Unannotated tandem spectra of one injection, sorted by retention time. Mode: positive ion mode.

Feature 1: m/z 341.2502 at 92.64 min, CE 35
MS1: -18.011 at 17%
{"ms2": [[323.2628, 999], [173.0833, 80], [247.1819, 71], [169.0110, 52], [305.2758, 47], [121.1047, 44], [135.0839, 43], [299.1501, 41], [159.0927, 38], [295.2465, 35], [142.9534, 34], [149.0563, 32], [299.9863, 31], [183.0150, 25], [107.0738, 23], [108.9434, 22], [245.2498, 21]]}

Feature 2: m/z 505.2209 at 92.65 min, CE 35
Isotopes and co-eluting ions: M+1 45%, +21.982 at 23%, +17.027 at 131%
{"ms2": [[487.4090, 999], [383.2298, 300], [263.1776, 280], [381.2483, 239], [399.0903, 238], [445.4406, 228], [447.0076, 222], [486.4885, 181], [459.4587, 180], [443.4773, 173], [433.7739, 141], [245.0107, 130], [488.5803, 123], [469.5443, 114], [309.3835, 107], [341.2452, 103], [463.7472, 88], [387.0106, 87], [273.0524, 78], [264.9558, 77], [478.7564, 76], [223.0655, 74], [390.2049, 74], [292.9604, 73], [369.3113, 71], [255.0319, 70], [305.2687, 69], [360.3460, 66]]}

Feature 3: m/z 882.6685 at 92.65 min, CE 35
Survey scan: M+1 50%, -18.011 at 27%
{"ms2": [[782.6599, 999], [742.7948, 210], [864.3159, 119], [781.9896, 79], [819.4643, 50], [835.8562, 50], [826.6459, 41], [524.3621, 35], [863.5340, 34], [865.1425, 32], [291.2115, 24], [753.1187, 23], [683.9519, 23], [599.7430, 22], [615.6069, 22], [838.7502, 21], [568.3892, 21], [593.3266, 21]]}

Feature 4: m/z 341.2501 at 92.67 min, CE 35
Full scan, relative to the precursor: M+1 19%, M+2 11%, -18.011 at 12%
{"ms2": [[323.3634, 999], [322.7153, 104], [247.1311, 94], [173.1022, 69], [305.3188, 68], [299.2586, 58], [134.9457, 57], [121.0374, 55], [143.0971, 44], [106.9305, 41], [169.1820, 40], [187.1597, 33], [159.0911, 32], [295.1434, 30], [148.9829, 26], [245.1077, 24], [109.1206, 23], [229.1356, 21]]}

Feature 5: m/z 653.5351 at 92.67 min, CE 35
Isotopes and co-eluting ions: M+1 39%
{"ms2": [[635.6392, 999], [634.8618, 250], [389.3483, 104], [403.3361, 68], [323.3655, 49], [265.3317, 46], [387.2386, 42], [451.4435, 38], [636.6312, 37], [249.0878, 35], [383.4227, 35], [467.4617, 30], [611.3402, 30], [406.6519, 26], [401.4648, 25], [581.4920, 25], [453.7810, 23], [537.3978, 23], [483.1519, 23], [554.6567, 21], [624.5283, 21], [443.4239, 21], [463.1768, 20]]}

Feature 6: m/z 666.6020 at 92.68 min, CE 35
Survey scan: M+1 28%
{"ms2": [[649.6391, 999], [650.6783, 361], [439.3564, 306], [648.7488, 200], [607.1345, 166], [595.3974, 166], [423.2718, 153], [465.4186, 144], [609.6131, 143], [479.4888, 140], [621.5999, 135], [605.8773, 130], [631.5256, 127], [583.7284, 92], [623.3073, 90], [406.8167, 87], [622.5128, 86], [635.3837, 81], [579.5603, 81], [467.5361, 80], [581.6768, 80], [437.3127, 80], [373.3047, 76], [632.4427, 69], [466.9240, 68], [527.3204, 68], [567.3544, 67], [226.1132, 65]]}

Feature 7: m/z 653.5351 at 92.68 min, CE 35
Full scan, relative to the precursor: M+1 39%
{"ms2": [[636.6388, 999], [637.6454, 976], [389.3728, 152], [609.2575, 125], [405.0278, 90], [324.7545, 87], [406.8625, 77], [638.7162, 72], [455.1909, 69], [497.2449, 63], [285.0043, 60], [597.4962, 58], [626.6910, 57], [373.3738, 56], [403.4454, 54], [619.4388, 52], [525.3513, 52], [248.7442, 51], [593.4576, 51], [567.4182, 48], [613.5625, 45], [646.0317, 44], [612.9579, 44], [402.3793, 44], [353.2725, 43], [365.1514, 42], [234.0492, 39], [549.7453, 38]]}

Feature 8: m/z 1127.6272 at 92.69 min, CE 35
{"ms2": [[1127.6147, 999], [920.5219, 373], [1099.3448, 291], [1014.8037, 248], [1109.2235, 247], [934.5468, 239], [722.9467, 235], [1095.3091, 221], [1011.0017, 205], [980.7681, 200], [882.1335, 196], [700.8753, 191], [943.8562, 182], [1081.8452, 164], [559.6501, 155], [1080.7959, 154], [527.4534, 150], [1062.6796, 146], [1108.5663, 140], [1110.3191, 129], [373.4162, 113], [911.5681, 88], [848.6570, 76], [1115.2922, 76], [1111.7517, 67], [698.6582, 36]]}

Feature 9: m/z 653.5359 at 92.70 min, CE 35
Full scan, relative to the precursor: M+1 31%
{"ms2": [[635.5627, 999], [634.0257, 51], [383.0602, 43], [636.6671, 42], [607.6649, 39], [403.3686, 37], [523.2589, 37], [389.1591, 33], [617.8950, 27], [407.0816, 25], [265.2944, 25], [593.6528, 25], [595.2446, 25], [464.9060, 23], [599.5989, 22], [379.4465, 21], [341.2251, 21], [443.3064, 21]]}

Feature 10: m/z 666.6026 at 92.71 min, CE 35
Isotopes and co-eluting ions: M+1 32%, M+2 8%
{"ms2": [[649.5574, 999], [621.3975, 190], [397.2411, 140], [407.2535, 137], [636.0703, 136], [457.4231, 133], [657.9384, 127], [509.4446, 126], [389.3513, 124], [595.3434, 107], [609.4041, 104], [519.4944, 101], [622.4163, 99], [648.7734, 99], [415.2086, 93], [449.2930, 92], [479.5505, 80], [412.7635, 78], [625.6036, 76], [451.0300, 76], [605.5349, 74], [500.6988, 73], [467.3553, 68], [603.5074, 67], [469.4482, 67], [421.4104, 67], [431.6733, 64], [565.6760, 63]]}

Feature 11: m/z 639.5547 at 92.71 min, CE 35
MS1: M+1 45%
{"ms2": [[621.6251, 999], [389.3283, 977], [406.7534, 732], [387.1459, 467], [622.5291, 451], [390.3679, 218], [388.3826, 202], [371.2872, 200], [369.3571, 174], [407.8936, 158], [623.5059, 140], [611.5561, 124], [370.6694, 109], [612.5743, 105], [595.2993, 100], [583.4371, 75], [540.5540, 72], [308.9863, 71], [404.9829, 70], [425.3544, 66], [373.2753, 66], [413.3502, 66], [581.8190, 63], [359.3436, 57], [283.2574, 56], [591.6889, 56], [517.7182, 51], [404.0923, 49]]}

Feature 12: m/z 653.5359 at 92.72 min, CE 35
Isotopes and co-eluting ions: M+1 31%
{"ms2": [[635.7104, 999], [636.6028, 644], [403.4236, 80], [389.2993, 67], [635.0296, 63], [323.1813, 58], [406.8224, 52], [637.5243, 45], [453.3080, 42], [608.2010, 37], [388.1406, 35], [248.2880, 32], [600.3109, 31], [443.3398, 30], [404.4874, 28], [430.7526, 28], [526.6499, 27], [620.5732, 27], [563.3112, 26], [439.4923, 26], [485.0114, 26], [619.4255, 24], [340.2541, 24], [622.9834, 24], [550.5197, 23], [201.0189, 22], [287.1984, 21], [455.6794, 20]]}

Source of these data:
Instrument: LTQ-FT (Thermo Fisher Scientific)
Run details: blank or medium control
Study: LC-MS analysis of parsley
Accession: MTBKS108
